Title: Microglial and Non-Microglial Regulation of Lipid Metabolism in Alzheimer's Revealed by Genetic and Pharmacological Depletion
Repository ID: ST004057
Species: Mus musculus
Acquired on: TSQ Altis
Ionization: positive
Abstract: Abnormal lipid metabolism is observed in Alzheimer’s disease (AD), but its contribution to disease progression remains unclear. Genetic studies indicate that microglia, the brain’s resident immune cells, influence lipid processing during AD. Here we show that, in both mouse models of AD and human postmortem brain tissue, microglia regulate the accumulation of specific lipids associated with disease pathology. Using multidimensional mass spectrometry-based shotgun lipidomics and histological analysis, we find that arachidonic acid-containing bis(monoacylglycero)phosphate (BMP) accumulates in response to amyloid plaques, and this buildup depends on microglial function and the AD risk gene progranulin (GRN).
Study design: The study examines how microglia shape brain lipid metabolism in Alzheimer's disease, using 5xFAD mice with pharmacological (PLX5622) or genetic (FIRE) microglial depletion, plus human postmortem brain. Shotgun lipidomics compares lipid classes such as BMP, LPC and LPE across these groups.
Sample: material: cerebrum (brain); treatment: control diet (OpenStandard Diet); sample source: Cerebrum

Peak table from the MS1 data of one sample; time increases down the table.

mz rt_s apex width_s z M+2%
873.9 330 2.7e5 9 - -
998.9 330 2.7e5 55 - -
645.4 331 6.3e5 285 - -
750.4 331 6.2e5 14 - -
717.0 331 5.1e5 9 - -
603.4 332 7.4e5 29 - -
609.5 332 5.5e5 3 - -
914.1 332 4.9e5 7 - -
810.3 332 4.8e5 5 - -
705.4 332 4.6e5 15 - -
823.3 332 4.1e5 11 - -
623.1 333 5.3e5 26 - -
826.1 333 3.5e5 9 - -
944.0 333 3.3e5 9 1 -
979.8 333 2.9e5 46 - -
935.4 333 2.9e5 28 - -
951.5 333 2.9e5 280 - -
906.9 333 2.8e5 24 - -
629.1 333 5.3e5 10 - -
657.3 333 5.0e5 15 - -
839.6 333 5.0e5 285 - -
828.4 333 4.5e5 3 - -
641.7 333 4.0e5 13 - -
846.5 333 3.9e5 19 - -
863.4 333 3.5e5 19 - -
712.7 333 3.5e5 13 - -
867.4 333 3.4e5 36 - -
665.0 333 3.3e5 8 - -
868.4 333 3.1e5 10 - -
987.7 333 2.9e5 31 - -
995.8 333 2.7e5 22 - -
778.6 334 6.9e5 18 - -
687.5 334 6.4e5 39 - -
678.4 334 4.1e5 26 - -
649.2 334 4.0e5 33 - -
885.6 334 3.6e5 16 - -
618.9 334 3.3e5 5 - -
924.7 334 3.1e5 32 - -
902.7 334 3.0e5 283 - -
709.9 334 3.0e5 6 - -
861.0 334 2.9e5 6 - -
877.5 334 2.7e5 15 - -
689.5 335 5.3e5 278 - -
822.6 335 5.2e5 285 - -
684.5 335 3.6e5 282 - -
956.7 335 3.1e5 30 - -
713.6 336 4.8e5 70 - -
644.4 336 4.3e5 105 - -
625.9 336 3.2e5 10 - -
863.1 336 3.2e5 27 - -
651.7 337 4.0e5 12 - -
625.1 337 3.8e5 23 - -
883.5 337 3.3e5 285 - -
915.2 337 3.3e5 6 - -
904.1 337 3.2e5 283 - -
733.4 337 5.5e5 26 - -
749.0 337 5.4e5 10 - -
718.0 337 4.4e5 18 - -
909.3 337 3.0e5 28 - -
881.0 337 2.9e5 9 - -
697.9 337 2.9e5 7 - -
936.3 337 2.9e5 38 - -
892.1 337 2.9e5 18 - -
745.7 338 4.9e5 18 - -
720.0 338 3.6e5 10 - -
647.8 338 2.8e5 8 - -
918.5 338 2.8e5 23 - -
965.7 338 2.8e5 11 - -
955.9 338 2.7e5 22 - -
710.5 339 5.7e5 34 - -
658.4 339 4.4e5 42 - -
648.4 339 4.3e5 24 - -
677.1 339 3.7e5 35 - -
703.0 339 3.7e5 15 - -
897.6 339 3.6e5 33 - -
846.1 339 3.0e5 6 - -
963.4 339 2.8e5 27 - -
643.4 340 5.6e5 283 - -
640.4 340 4.8e5 34 - -
636.3 340 4.0e5 38 - -
689.8 340 3.8e5 7 - -
861.4 340 3.3e5 62 - -
941.7 340 3.3e5 9 - -
901.8 340 3.2e5 24 - -
943.6 340 3.2e5 299 - -
886.2 340 3.2e5 14 - -
866.8 340 3.0e5 10 - -
888.9 340 2.9e5 18 - -
881.8 340 2.8e5 12 - -
639.4 341 5.5e5 306 - -
712.9 341 3.3e5 10 - -
944.6 341 3.3e5 8 1 -
903.5 341 3.1e5 44 - -
928.0 341 3.1e5 15 - -
609.7 341 3.0e5 4 - -
662.8 341 4.0e5 18 - -
878.3 341 2.9e5 17 - -
981.6 341 2.9e5 24 - -
615.4 342 7.1e5 335 - -
715.8 342 5.2e5 6 - -
621.4 342 5.0e5 288 - -
607.6 342 4.3e5 18 - -
915.9 342 3.4e5 25 - -
868.0 342 3.0e5 10 - -
954.1 342 2.8e5 19 - -
659.2 343 6.0e5 16 - -
722.6 343 5.8e5 7 - -
645.8 343 4.5e5 18 - -
685.1 343 4.3e5 5 - -
905.7 343 3.3e5 34 - -
728.8 343 3.2e5 19 - -
931.9 343 3.0e5 28 - -
931.1 343 2.9e5 11 - -
943.1 343 2.9e5 4 - -
975.6 343 2.9e5 21 - -
963.1 343 2.8e5 6 - -
653.7 344 6.5e5 10 - -
627.4 344 5.9e5 22 - -
720.4 344 4.1e5 50 - -
902.1 344 3.0e5 10 - -
863.9 344 2.9e5 14 - -
940.4 344 2.8e5 14 - -
996.6 344 2.8e5 21 - -
721.2 345 4.2e5 22 - -
707.0 345 3.9e5 17 - -
884.2 345 3.1e5 6 - -
889.2 345 2.9e5 26 - -
917.6 345 2.9e5 34 - -
688.5 345 4.9e5 307 - -
634.4 345 4.2e5 34 - -
648.3 345 3.8e5 7 - -
845.2 345 3.5e5 13 - -
850.3 345 3.4e5 10 - -
902.9 345 3.1e5 42 - -
628.0 345 2.7e5 4 - -
875.9 345 2.7e5 39 - -
722.5 346 6.5e5 293 - -
617.7 346 6.0e5 9 - -
716.4 346 4.8e5 5 - -
643.2 346 4.1e5 19 - -
714.5 346 4.1e5 331 - -
658.4 346 4.0e5 12 - -
684.2 346 3.3e5 9 - -
876.5 346 3.2e5 44 - -
959.0 346 2.8e5 18 - -
827.1 347 3.7e5 23 - -
705.9 347 3.5e5 16 - -
972.7 347 2.9e5 27 1 -
645.1 348 4.7e5 10 - -
858.3 348 3.5e5 30 - -
860.1 348 3.0e5 23 - -
627.5 349 5.4e5 11 - -
748.8 349 4.6e5 9 - -
898.9 349 3.7e5 50 - -
856.2 349 3.5e5 18 - -
965.8 349 3.2e5 9 - -
941.9 349 3.2e5 9 - -
621.1 349 3.1e5 6 - -
846.1 349 3.1e5 6 - -
990.6 349 3.0e5 294 1 -
926.1 349 2.8e5 6 - -
941.0 349 2.7e5 10 - -
675.7 349 5.6e5 3 - -
730.3 349 4.1e5 12 - -
714.1 349 4.1e5 19 - -
720.7 349 3.9e5 30 - -
885.7 349 3.9e5 22 - -
955.5 349 3.5e5 15 - -
883.0 349 3.3e5 11 - -
867.7 349 3.3e5 15 - -
904.8 349 3.2e5 22 - -
665.6 349 3.0e5 8 - -
978.9 349 2.9e5 37 - -
939.2 349 2.7e5 17 - -
673.3 350 6.2e5 47 - -
651.3 350 5.9e5 298 - -
709.5 350 5.4e5 59 - -
727.8 350 4.5e5 29 - -
608.7 350 3.9e5 12 - -
993.9 350 3.6e5 30 - -
662.1 350 3.2e5 9 - -
852.2 350 3.2e5 8 - -
888.0 350 2.8e5 14 - -
897.2 350 2.8e5 4 - -
890.7 350 2.8e5 34 - -
910.7 350 2.7e5 7 - -
717.5 351 5.4e5 45 - -
874.6 351 3.6e5 27 1 -
628.1 351 3.3e5 5 - -
872.4 351 3.2e5 16 - -
881.1 351 3.0e5 7 - -
880.2 351 2.8e5 15 - -
974.4 351 2.8e5 13 - -
946.9 351 2.7e5 8 - -
615.7 352 6.0e5 10 - -
668.6 352 4.0e5 7 - -
884.8 352 3.3e5 26 - -
825.2 352 3.1e5 14 - -
989.2 352 3.0e5 35 - -
831.1 352 3.0e5 17 - -
612.4 353 4.2e5 67 - -
898.5 353 3.4e5 28 - -
875.2 353 3.3e5 30 - -
644.7 353 3.1e5 8 - -
885.3 353 3.0e5 16 - -
929.9 353 2.9e5 14 - -
953.6 353 2.8e5 38 - -
843.3 353 2.8e5 10 - -
943.8 353 2.8e5 14 - -
985.4 353 2.8e5 17 - -
900.2 353 2.7e5 10 - -
963.8 353 2.7e5 13 - -
699.6 354 5.2e5 4 - -
629.1 354 4.9e5 8 - -
684.5 354 3.9e5 16 - -
650.7 354 3.6e5 34 - -
939.6 354 3.5e5 36 - -
968.9 354 2.9e5 27 - -
970.5 354 2.8e5 13 - -
991.1 354 2.8e5 51 - -
673.5 354 5.6e5 11 - -
717.7 354 5.1e5 18 - -
915.8 354 3.7e5 24 1 -
869.5 354 3.6e5 10 - -
726.8 354 3.3e5 9 - -
666.0 354 3.3e5 15 - -
703.9 354 3.0e5 17 - -
881.6 354 3.0e5 18 - -
986.7 354 2.8e5 22 - -
750.6 355 6.9e5 40 - -
809.6 355 5.7e5 50 - -
853.0 355 3.5e5 14 - -
932.5 355 2.8e5 10 - -
938.6 355 2.8e5 47 - -
865.6 356 3.6e5 80 - -
665.5 356 2.9e5 5 - -
894.6 356 2.7e5 51 - -
728.5 357 4.1e5 321 - -
982.5 357 3.5e5 7 - -
864.1 357 3.1e5 9 - -
926.9 357 2.8e5 21 - -
882.2 357 2.7e5 21 - -
913.8 358 5.7e5 319 - -
649.4 358 4.8e5 51 - -
619.0 358 4.0e5 5 - -
919.7 358 3.1e5 22 - -
945.8 358 2.8e5 46 - -
639.6 358 5.6e5 6 - -
827.8 358 4.0e5 40 - -
613.7 358 3.9e5 6 - -
897.9 358 3.9e5 11 - -
667.1 358 3.7e5 13 - -
913.0 358 3.1e5 18 - -
872.0 358 3.0e5 12 - -
608.1 358 3.0e5 7 - -
980.5 358 2.8e5 10 - -
657.1 359 5.0e5 6 - -
600.9 359 4.6e5 6 - -
648.4 359 4.6e5 16 - -
621.7 359 4.1e5 15 - -
869.8 359 4.0e5 25 - -
879.2 359 3.3e5 21 - -
893.5 359 3.3e5 15 - -
971.5 359 3.0e5 6 - -
722.4 360 6.2e5 37 - -
653.7 360 5.0e5 11 - -
661.1 360 4.4e5 9 - -
626.6 360 4.0e5 6 - -
954.6 360 3.4e5 22 - -
880.9 360 3.2e5 13 - -
949.5 360 3.1e5 14 - -
811.6 361 6.4e5 73 - -
849.3 361 4.9e5 8 - -
687.9 361 4.5e5 8 - -
826.6 361 4.1e5 45 - -
880.7 361 3.6e5 306 - -
976.9 361 3.2e5 44 - -
981.0 361 3.2e5 66 - -
941.9 361 3.0e5 6 - -
949.6 361 2.9e5 28 - -
705.8 361 2.9e5 5 - -
920.8 361 2.9e5 36 - -
995.1 361 2.7e5 57 - -
685.8 362 4.6e5 10 - -
665.3 362 4.1e5 45 - -
668.3 362 3.7e5 16 - -
965.2 362 2.9e5 10 - -
653.0 362 5.9e5 5 - -
899.6 362 4.6e5 70 - -
984.0 362 3.2e5 18 - -
747.0 363 5.9e5 5 - -
749.0 363 5.9e5 10 - -
642.8 363 3.6e5 11 - -
744.6 364 5.0e5 38 - -
845.6 364 4.0e5 20 - -
866.8 364 3.3e5 8 1 -
878.7 364 3.1e5 50 - -
968.5 364 2.8e5 14 - -
870.1 364 2.8e5 5 - -
875.6 364 2.7e5 7 - -
778.7 365 7.1e5 18 - -
624.4 365 4.2e5 50 - -
889.7 365 3.4e5 53 - -
970.8 365 3.4e5 33 - -
877.5 365 3.4e5 39 - -
996.0 365 3.1e5 48 - -
983.1 365 2.9e5 40 - -
945.1 365 2.8e5 21 - -
926.5 365 2.8e5 7 - -
627.6 366 5.7e5 12 - -
689.1 366 4.5e5 16 - -
860.6 366 3.6e5 333 - -
921.6 366 3.2e5 30 - -
778.5 366 7.0e5 26 - -
633.5 366 5.9e5 18 - -
733.3 366 4.4e5 9 - -
608.3 366 3.8e5 93 - -
708.9 366 3.7e5 11 - -
941.6 366 3.6e5 36 - -
648.8 366 3.4e5 6 - -
908.7 366 3.3e5 12 - -
887.9 366 3.3e5 7 - -
838.1 366 3.1e5 17 - -
863.6 366 3.1e5 15 - -
967.5 366 2.9e5 27 - -
986.8 366 2.8e5 14 - -
723.5 367 1.1e6 40 - -
883.4 367 3.3e5 12 - -
967.1 367 2.8e5 16 - -
691.4 368 5.8e5 24 - -
722.6 368 5.5e5 6 - -
864.7 368 3.6e5 45 - -
955.9 368 3.3e5 14 - -
856.1 368 3.1e5 13 - -
901.0 368 3.0e5 17 - -
966.0 368 2.7e5 21 - -
651.5 369 5.4e5 15 - -
628.4 369 4.2e5 47 - -
969.6 369 3.9e5 14 - -
664.4 369 3.6e5 58 - -
711.9 369 3.5e5 11 - -
994.6 369 2.7e5 18 - -
751.4 370 4.8e5 6 - -
828.4 370 3.4e5 9 - -
745.9 370 3.2e5 8 - -
928.3 370 2.9e5 29 - -
892.1 370 2.8e5 34 - -
955.0 370 2.7e5 24 - -
732.5 370 5.2e5 58 - -
617.1 370 5.1e5 10 - -
663.3 370 4.7e5 36 - -
716.6 370 4.6e5 57 - -
656.1 370 3.4e5 14 - -
936.7 370 2.9e5 33 - -
716.2 371 4.6e5 10 - -
612.2 371 3.8e5 17 - -
666.5 371 3.7e5 40 - -
896.2 371 3.3e5 49 - -
650.8 371 3.3e5 8 - -
933.1 371 3.1e5 11 - -
862.1 371 2.8e5 7 - -
890.3 371 2.7e5 10 - -
706.9 372 4.2e5 26 - -
898.3 372 3.5e5 6 - -
942.4 372 3.1e5 10 - -
921.1 372 2.9e5 9 - -
963.3 372 2.7e5 21 - -
878.4 372 2.7e5 13 - -
803.6 373 7.7e5 329 - -
603.7 373 6.5e5 10 - -
747.8 373 4.6e5 16 - -
886.0 373 3.7e5 30 - -
678.1 373 3.1e5 32 - -
893.1 373 2.9e5 8 - -
869.1 373 2.8e5 19 - -
944.0 373 2.8e5 12 - -
856.7 374 4.5e5 22 - -
810.1 374 4.4e5 12 - -
845.3 374 3.8e5 6 - -
864.2 374 3.4e5 11 - -
906.0 374 3.2e5 39 - -
900.1 374 3.1e5 17 - -
895.0 374 2.8e5 22 - -
929.2 374 2.7e5 10 - -
949.0 374 2.7e5 15 1 -
700.6 374 5.5e5 11 - -
648.5 374 4.3e5 30 - -
823.1 374 3.4e5 14 - -
847.1 374 3.2e5 24 - -
992.5 374 2.7e5 12 - -
605.4 375 5.6e5 34 - -
629.8 375 5.1e5 15 - -
830.2 375 3.8e5 6 - -
704.0 375 3.5e5 4 - -
705.8 375 3.3e5 10 - -
977.9 375 3.0e5 51 - -
938.9 375 2.8e5 13 - -
671.9 376 3.4e5 10 - -
972.4 376 3.2e5 17 - -
926.0 376 3.1e5 22 1 -
